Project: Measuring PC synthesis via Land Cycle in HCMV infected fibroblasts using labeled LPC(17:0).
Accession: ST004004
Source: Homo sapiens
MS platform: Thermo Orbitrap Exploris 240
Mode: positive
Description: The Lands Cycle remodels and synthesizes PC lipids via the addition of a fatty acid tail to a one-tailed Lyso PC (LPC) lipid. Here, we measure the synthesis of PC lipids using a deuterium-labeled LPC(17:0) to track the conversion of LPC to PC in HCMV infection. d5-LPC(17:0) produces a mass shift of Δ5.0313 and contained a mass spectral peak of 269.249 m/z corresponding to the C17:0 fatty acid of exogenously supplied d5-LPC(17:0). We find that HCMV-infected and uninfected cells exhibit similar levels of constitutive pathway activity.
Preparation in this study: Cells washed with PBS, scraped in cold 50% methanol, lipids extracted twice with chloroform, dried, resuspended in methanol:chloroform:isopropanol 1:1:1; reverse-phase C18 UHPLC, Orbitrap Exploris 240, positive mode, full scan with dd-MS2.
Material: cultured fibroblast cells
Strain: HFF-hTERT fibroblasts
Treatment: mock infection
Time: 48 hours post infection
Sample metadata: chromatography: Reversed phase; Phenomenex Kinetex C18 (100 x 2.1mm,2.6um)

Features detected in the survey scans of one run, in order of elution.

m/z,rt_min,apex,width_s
252.232,1.92,6.4e4,3
293.174,1.92,5.4e4,6
499.024,1.92,5.2e4,4
311.185,1.93,2.1e5,19
484.270,1.93,1.3e5,4
333.167,1.93,1.1e5,5
344.243,1.93,9.4e4,14
268.227,1.93,8.3e4,14
317.172,1.93,8.1e4,4
324.251,1.94,5.3e4,3
443.341,1.96,3.8e5,25
488.110,1.96,1.0e5,7
442.317,1.96,6.6e4,11
348.064,1.96,5.1e4,5
447.148,1.97,6.0e5,25
444.240,1.97,5.7e5,9
473.144,1.97,5.2e5,29
461.211,1.97,2.9e5,10
431.124,1.97,2.2e5,27
379.248,1.97,1.4e5,17
442.287,1.97,1.3e5,8
503.259,1.97,1.0e5,7
459.252,1.97,9.9e4,10
491.174,1.97,8.9e4,9
232.035,1.97,8.8e4,23
417.225,1.97,8.3e4,12
279.232,1.97,5.8e4,5
463.247,1.97,5.8e4,4
489.243,1.98,3.4e5,16
435.214,1.98,2.1e5,28
488.247,1.98,2.1e5,7
483.353,1.98,1.3e5,16
544.405,1.98,9.8e4,6
602.447,1.98,8.6e4,11
205.122,1.98,7.3e4,19
342.199,2.00,5.6e5,15
498.379,2.00,5.4e5,38
501.382,2.00,4.7e5,26
484.288,2.00,4.4e5,15
398.262,2.00,3.9e5,8
311.130,2.00,3.3e5,6
524.375,2.00,3.0e5,8
490.171,2.00,2.6e5,29
531.241,2.00,1.1e5,9
369.152,2.00,9.8e4,6
406.280,2.00,8.8e4,22
310.134,2.00,8.0e4,10
444.343,2.00,7.3e4,24
460.214,2.00,5.4e4,18
446.240,2.01,5.2e5,12
304.300,2.01,2.8e5,7
483.292,2.01,2.6e5,11
474.147,2.01,1.4e5,26
219.175,2.01,1.3e5,20
305.159,2.01,1.2e5,11
454.297,2.01,1.2e5,9
416.291,2.01,1.2e5,5
524.357,2.01,9.1e4,8
477.199,2.01,7.9e4,16
482.328,2.01,7.0e4,9
251.164,2.01,6.7e4,12
428.300,2.01,6.1e4,6
483.272,2.01,6.0e4,38
404.207,2.01,5.6e4,33
498.304,2.02,7.1e4,10
530.238,2.03,2.9e5,14
484.363,2.03,1.5e5,10
361.080,2.03,1.4e5,20
560.427,2.03,1.0e5,21
516.223,2.03,7.5e4,4
594.118,2.03,7.0e4,11
375.096,2.03,6.8e4,15
493.361,2.03,5.2e4,4
527.298,2.04,6.4e4,5
255.159,2.04,5.9e4,16
438.967,2.05,6.1e4,6
343.296,2.05,5.4e4,11
523.377,2.05,5.1e4,4
365.106,2.06,5.8e4,3
425.042,2.07,6.8e4,4
426.322,2.09,1.1e5,4
339.270,2.09,9.7e4,13
447.243,2.09,5.3e4,3
466.314,2.10,1.5e5,37
294.243,2.10,6.2e4,20
559.425,2.11,4.8e5,29
316.285,2.11,6.6e4,15
452.233,2.11,5.1e4,8
338.267,2.12,4.7e5,21
298.274,2.12,3.5e5,40
349.123,2.12,1.3e5,33
804.214,2.13,6.9e4,8
271.188,2.13,6.7e4,17
277.216,2.13,6.1e4,6
762.219,2.14,6.5e4,16
209.153,2.14,5.9e4,4
237.185,2.15,6.1e4,20
465.032,2.15,5.5e4,13
408.077,2.16,5.6e5,32
208.206,2.16,1.1e5,23
485.395,2.16,1.0e5,8
470.347,2.16,5.6e4,4
249.182,2.17,7.2e5,14
227.128,2.17,2.1e5,21
312.253,2.17,6.4e4,14
525.379,2.17,6.0e4,7
336.251,2.18,1.8e5,16
660.489,2.18,8.2e4,12
541.394,2.19,1.4e5,8
599.437,2.19,7.7e4,9
302.305,2.22,5.6e4,9
221.190,2.23,8.0e4,20
279.093,2.23,5.6e4,4
277.180,2.24,1.0e5,17
818.360,2.24,6.5e4,9
418.259,2.25,1.1e5,20
468.332,2.26,9.7e4,30
682.213,2.26,7.4e4,28
804.213,2.26,5.6e4,6
296.258,2.27,1.7e5,40
423.048,2.27,1.5e5,15
299.277,2.27,7.9e4,25
442.317,2.27,7.5e4,15
772.992,2.28,1.4e5,11
236.173,2.28,6.0e4,18
251.164,2.28,5.3e4,7
597.169,2.30,4.5e5,25
658.078,2.30,4.0e5,23
644.145,2.30,2.9e5,28
774.989,2.30,1.6e5,14
792.162,2.30,1.4e5,11
766.975,2.30,1.2e5,15
832.948,2.30,1.1e5,9
295.226,2.30,7.5e4,13
480.330,2.30,7.0e4,21
253.180,2.30,5.4e4,5
209.154,2.30,5.1e4,8
659.071,2.31,3.4e5,25
903.268,2.31,1.4e5,8
602.124,2.31,1.1e5,21
314.269,2.31,8.9e4,17
279.232,2.31,8.5e4,32
793.050,2.31,8.0e4,31
531.241,2.31,7.1e4,3
524.358,2.31,6.2e4,20
263.237,2.31,6.1e4,28
458.292,2.31,5.6e4,21
538.163,2.31,5.1e4,18
640.193,2.32,1.4e5,25
329.230,2.32,1.3e5,12
409.080,2.32,1.1e5,28
341.066,2.32,9.9e4,24
665.243,2.32,9.4e4,4
680.261,2.32,9.3e4,16
470.348,2.32,7.6e4,12
251.201,2.32,6.2e4,27
1027.227,2.32,6.2e4,5
510.359,2.32,5.3e4,4
715.033,2.33,2.0e5,14
499.382,2.33,1.6e5,24
768.973,2.33,1.1e5,22
494.345,2.33,6.7e4,21
488.191,2.34,8.9e4,15
1234.206,2.34,8.0e4,18
844.992,2.34,5.4e4,6
678.254,2.35,7.8e5,12
621.159,2.35,4.4e5,23
486.212,2.35,2.8e5,18
791.158,2.35,2.4e5,21
308.251,2.35,1.8e5,25
664.239,2.35,1.6e5,7
404.124,2.35,1.3e5,20
709.017,2.35,1.2e5,25
1170.287,2.35,1.1e5,11
368.241,2.35,8.7e4,6
599.436,2.35,8.7e4,11
773.995,2.35,7.5e4,6
427.139,2.35,7.1e4,25
645.149,2.35,6.6e4,19
310.134,2.35,6.6e4,6
830.950,2.35,5.9e4,13
350.969,2.35,5.7e4,4
643.142,2.36,7.6e5,28
983.200,2.36,3.7e5,13
1175.242,2.36,2.8e5,14
387.098,2.36,1.7e5,26
618.468,2.36,1.6e5,4
456.332,2.36,1.4e5,18
722.280,2.36,1.4e5,10
636.208,2.36,1.3e5,8
1235.202,2.36,1.0e5,11
471.165,2.36,8.4e4,14
598.172,2.36,8.1e4,13
783.021,2.36,7.6e4,18
884.889,2.36,6.7e4,9
235.206,2.36,6.5e4,48
467.384,2.36,5.9e4,29
742.052,2.36,5.6e4,16
824.933,2.37,7.4e4,13
339.251,2.37,5.9e4,6
295.190,2.37,5.5e4,21
616.093,2.38,1.5e5,31
525.379,2.38,7.4e4,9
826.931,2.38,7.2e4,20
662.090,2.39,9.5e4,27
500.394,2.39,5.6e4,8
684.094,2.40,2.1e5,38
487.215,2.40,9.1e4,15
324.274,2.40,6.8e4,21
667.104,2.41,2.9e5,38
440.337,2.41,7.8e4,21
375.096,2.41,5.3e4,8
711.014,2.42,8.9e4,18
225.091,2.42,7.7e4,15
777.004,2.42,6.4e4,28
444.165,2.44,1.5e5,23
1233.202,2.44,1.1e5,14
223.064,2.45,9.9e4,41
426.321,2.45,7.0e4,16
710.020,2.45,6.3e4,16
485.367,2.45,5.8e4,4
787.033,2.46,8.6e4,24
651.057,2.46,6.4e4,25
660.075,2.48,1.2e5,25
719.045,2.52,1.0e5,37
252.232,2.52,9.5e4,30
342.264,2.52,8.0e4,16
272.107,2.52,7.8e4,33
367.238,2.53,2.4e5,20
484.255,2.53,1.6e5,19
478.316,2.53,1.1e5,15
661.087,2.55,2.5e5,32
538.162,2.55,5.7e4,20
278.893,2.55,5.1e4,42
516.243,2.56,9.8e4,9
293.175,2.56,9.0e4,11
482.328,2.56,5.9e4,13
735.092,2.56,5.6e4,5
797.062,2.56,5.5e4,25
254.248,2.57,7.2e4,57
294.243,2.58,7.3e4,16
836.188,2.59,8.7e4,20
685.097,2.60,7.1e4,26
211.169,2.60,6.9e4,21
732.547,2.61,7.1e5,19
830.229,2.61,6.4e5,21
615.090,2.61,3.9e5,38
914.323,2.61,8.2e4,3
357.147,2.61,7.6e4,52
330.112,2.62,8.4e4,18
874.255,2.62,6.6e4,4
483.379,2.62,5.4e4,13
390.170,2.63,1.5e5,31
668.107,2.63,1.0e5,37
835.185,2.65,1.8e5,21
454.353,2.67,9.0e4,7
281.173,2.68,5.4e4,14
333.335,2.70,7.8e4,39
734.553,2.70,7.6e4,18
508.361,2.73,1.1e5,19
729.074,2.74,1.1e5,29
221.117,2.74,8.0e4,22
486.379,2.74,6.1e4,25
468.368,2.76,1.5e5,41
211.112,2.77,5.2e4,18
332.331,2.79,2.1e5,50
791.592,2.80,1.0e5,21
251.201,2.83,7.2e4,33
790.589,2.90,2.0e5,26
200.201,2.94,1.1e5,40
237.185,2.95,1.7e5,30
315.196,2.97,5.2e4,31
345.185,3.00,2.7e5,42
251.143,3.01,7.1e4,28
796.542,3.07,7.4e4,26
361.222,3.12,1.1e5,28
708.490,3.15,1.5e5,30
1022.271,3.16,1.4e5,32
664.463,3.17,1.9e5,30
752.516,3.17,1.1e5,30
383.204,3.17,9.9e4,27
848.631,3.17,6.9e4,32
399.251,3.23,1.4e5,26
636.208,3.23,8.9e4,28
620.437,3.24,1.9e5,33
709.493,3.24,6.9e4,23
468.309,3.25,1.2e5,48
293.209,3.25,5.7e4,59
576.411,3.27,2.1e5,34
532.385,3.35,1.5e5,35
488.358,3.38,9.5e4,36
356.280,3.47,7.2e4,25
291.253,3.48,5.7e4,40
793.165,3.54,8.0e4,43
791.159,3.58,5.1e5,43
792.162,3.63,2.3e5,42
320.256,3.69,8.5e4,36
371.163,3.83,6.4e4,62
334.251,3.90,5.3e4,44
298.274,3.91,2.4e5,39
494.324,4.01,4.0e5,50
280.263,4.04,4.3e5,36
403.233,4.04,1.5e5,26
399.395,4.04,7.6e4,8
528.272,4.04,5.2e4,43
329.160,4.10,5.5e4,25
425.215,4.12,1.2e5,23
522.319,4.15,1.5e5,24
504.353,4.15,6.7e4,6
978.245,4.16,7.4e5,20
606.377,4.16,1.4e5,25
618.400,4.16,6.1e4,14
985.207,4.18,7.1e4,16
983.200,4.21,3.4e5,18
482.324,4.23,7.9e4,28
361.274,4.24,7.3e4,25
1173.296,4.24,5.2e4,18
526.293,4.25,1.5e5,26
581.309,4.25,7.0e4,13
548.275,4.25,6.4e4,16
524.275,4.26,1.1e5,20
385.178,4.26,8.2e4,23
1172.293,4.27,1.3e5,18
1170.287,4.28,4.6e5,18
568.340,4.28,6.6e4,21
546.257,4.28,6.3e4,15
1177.249,4.28,5.6e4,9
732.547,4.30,6.7e4,14
1171.290,4.31,3.2e5,18
502.293,4.31,2.5e5,22
520.340,4.31,1.4e5,25
323.256,4.31,7.7e4,24
390.170,4.31,7.4e4,17
1175.242,4.32,1.6e5,16
573.338,4.33,8.3e4,25
311.179,4.34,2.5e5,18
596.335,4.34,9.6e4,20
313.274,4.35,1.4e5,28
600.468,4.35,1.4e5,13
299.258,4.35,8.9e4,21
688.521,4.35,6.9e4,15
332.235,4.35,5.2e4,11
520.395,4.35,5.1e4,10
273.091,4.36,1.2e5,21
724.440,4.37,8.6e4,16
572.335,4.39,2.7e5,20
556.442,4.39,1.6e5,14
372.159,4.39,1.5e5,15
360.363,4.39,1.3e5,23
644.494,4.39,1.1e5,14
508.340,4.39,1.0e5,15
548.335,4.39,9.6e4,18
598.251,4.39,9.0e4,18
670.429,4.39,7.5e4,30
312.183,4.39,7.3e4,20
309.206,4.39,5.2e4,22
521.343,4.39,5.2e4,23
530.288,4.40,6.8e5,20
250.214,4.40,7.4e4,20
400.342,4.40,5.8e4,16
317.181,4.41,5.7e4,15
554.288,4.42,3.7e5,20
574.252,4.42,1.8e5,20
229.235,4.43,3.4e5,21
552.270,4.43,2.6e5,20
531.291,4.43,2.1e5,20
389.269,4.43,1.4e5,21
570.355,4.43,7.7e4,15
576.270,4.44,1.3e5,19
549.416,4.44,5.6e4,8
542.345,4.47,1.1e5,13
550.290,4.48,5.8e4,12
601.472,4.48,5.5e4,15
512.416,4.50,1.6e5,13
706.452,4.50,9.9e4,10
595.380,4.50,8.1e4,15
415.284,4.50,5.4e4,13
325.235,4.51,9.7e4,14
503.356,4.51,9.2e4,13
337.156,4.51,8.8e4,13
524.335,4.52,4.6e5,15
696.445,4.52,2.6e5,13
556.304,4.52,2.1e5,15
580.361,4.52,1.9e5,15
468.389,4.52,1.3e5,13
528.309,4.52,1.3e5,13
416.295,4.53,1.4e5,14
336.326,4.53,9.7e4,13
598.351,4.53,8.4e4,15
431.384,4.53,6.2e4,4
621.484,4.53,6.1e4,9
652.418,4.53,5.7e4,25
557.445,4.53,5.5e4,14
502.353,4.54,2.4e5,15
546.356,4.54,2.3e5,18
594.377,4.54,2.2e5,15
504.309,4.54,1.3e5,16
454.293,4.54,1.2e5,16
656.413,4.54,1.0e5,14
520.363,4.54,7.0e4,17
